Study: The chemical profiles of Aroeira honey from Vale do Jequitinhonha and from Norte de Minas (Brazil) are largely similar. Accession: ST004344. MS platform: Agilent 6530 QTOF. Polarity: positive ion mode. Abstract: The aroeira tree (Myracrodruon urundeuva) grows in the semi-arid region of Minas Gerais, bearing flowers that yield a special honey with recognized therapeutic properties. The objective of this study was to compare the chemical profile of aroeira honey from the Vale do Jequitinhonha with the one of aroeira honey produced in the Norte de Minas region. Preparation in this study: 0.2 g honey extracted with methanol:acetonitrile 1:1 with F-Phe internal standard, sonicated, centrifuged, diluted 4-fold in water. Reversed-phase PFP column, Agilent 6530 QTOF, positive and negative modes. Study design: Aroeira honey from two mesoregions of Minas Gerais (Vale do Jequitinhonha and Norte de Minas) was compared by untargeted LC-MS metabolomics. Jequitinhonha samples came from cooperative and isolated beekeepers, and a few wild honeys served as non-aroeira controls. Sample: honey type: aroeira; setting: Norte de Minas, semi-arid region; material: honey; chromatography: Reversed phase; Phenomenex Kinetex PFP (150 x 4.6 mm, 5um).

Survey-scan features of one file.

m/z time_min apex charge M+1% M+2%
307.012 2.69 3.4e3 - - -
234.136 2.69 3.3e3 - - -
264.077 2.69 3.0e3 - - -
114.091 2.69 2.8e3 - - -
394.170 2.69 2.4e3 - - -
244.941 2.69 1.9e3 - - -
264.145 2.69 1.7e3 - - -
549.094 2.69 1.6e3 - - -
265.054 2.69 1.6e3 - - -
243.019 2.69 1.6e3 - - -
721.149 2.69 1.5e3 - - -
364.093 2.69 1.5e3 - - -
188.093 2.69 1.2e3 - - -
217.122 2.69 1.1e3 - - -
351.069 2.69 1.1e3 - - -
469.064 2.69 1.1e3 - - -
287.126 2.69 1.1e3 - - -
558.093 2.69 1.0e3 - - -
615.174 2.69 1.0e3 - - -
1085.264 2.69 9.7e2 - - -
397.044 2.70 4.3e3 - - -
264.074 2.70 3.5e3 2 49 -
739.161 2.70 2.4e3 - - -
1047.294 2.70 2.4e3 1 38 -
245.053 2.70 2.4e3 - - -
533.149 2.70 1.9e3 2 62 -
280.053 2.70 1.9e3 - - -
428.118 2.70 1.8e3 - - -
378.176 2.70 1.8e3 - - -
126.092 2.70 1.7e3 - - -
180.088 2.70 1.3e3 - - -
657.072 2.70 1.1e3 - - -
741.160 2.70 9.8e2 - - -
502.154 2.70 3.7e3 1 34 -
337.022 2.70 3.0e3 - - -
136.040 2.70 2.9e3 - - -
289.001 2.70 2.7e3 - - -
125.047 2.70 2.6e3 - - -
614.682 2.70 2.1e3 - - -
156.103 2.70 2.0e3 - - -
370.084 2.70 2.0e3 - - -
271.043 2.70 2.0e3 - - -
305.079 2.70 1.9e3 - - -
641.099 2.70 1.8e3 - - -
182.534 2.70 1.8e3 - - -
581.096 2.70 1.8e3 - - -
369.030 2.70 1.5e3 - - -
361.079 2.70 1.3e3 - - -
445.116 2.70 1.0e3 - - -
152.071 2.70 9.7e2 - - -
234.990 2.71 3.9e3 - - -
261.029 2.71 3.1e3 - - -
295.012 2.71 3.0e3 - - -
307.011 2.71 3.0e3 - - -
331.061 2.71 2.6e3 - - -
183.049 2.71 2.0e3 - - -
199.021 2.71 1.7e3 - - -
171.025 2.71 1.6e3 - - -
211.020 2.71 1.5e3 - - -
354.609 2.71 1.3e3 - - -
921.215 2.71 1.3e3 - - -
184.093 2.71 1.2e3 - - -
1083.268 2.71 1.1e3 - - -
1089.289 2.71 1.1e3 - - -
122.023 2.71 1.1e3 - - -
577.108 2.71 1.1e3 - - -
369.107 2.71 9.5e2 - - -
182.996 2.72 3.6e3 - - -
161.029 2.72 3.0e3 - - -
200.547 2.72 2.5e3 - - -
261.167 2.72 1.1e3 - - -
463.068 2.72 1.0e3 - - -
433.021 2.73 3.5e3 1 20 -
277.050 2.73 2.9e3 - - -
122.097 2.73 2.4e3 - - -
130.086 2.73 2.1e3 - - -
265.024 2.73 1.9e3 - - -
379.033 2.73 1.6e3 - - -
207.029 2.73 1.5e3 - - -
168.957 2.73 1.4e3 - - -
759.163 2.73 1.4e3 - - -
479.047 2.73 1.4e3 - - -
175.018 2.73 1.1e3 - - -
247.082 2.73 1.0e3 - - -
218.982 2.73 1.0e3 - - -
342.139 2.74 2.1e3 - - -
585.114 2.74 1.7e3 - - -
229.030 2.74 1.7e3 - - -
277.088 2.74 1.6e3 - - -
174.043 2.74 1.5e3 - - -
124.991 2.75 3.0e3 - - -
203.098 2.75 2.2e3 - - -
495.019 2.75 1.7e3 - - -
307.104 2.75 1.3e3 - - -
369.079 2.75 1.2e3 - - -
361.153 2.75 1.1e3 - - -
441.091 2.75 9.7e2 - - -
281.573 2.76 3.6e3 - - -
169.008 2.76 3.6e3 - - -
219.018 2.76 3.5e3 - - -
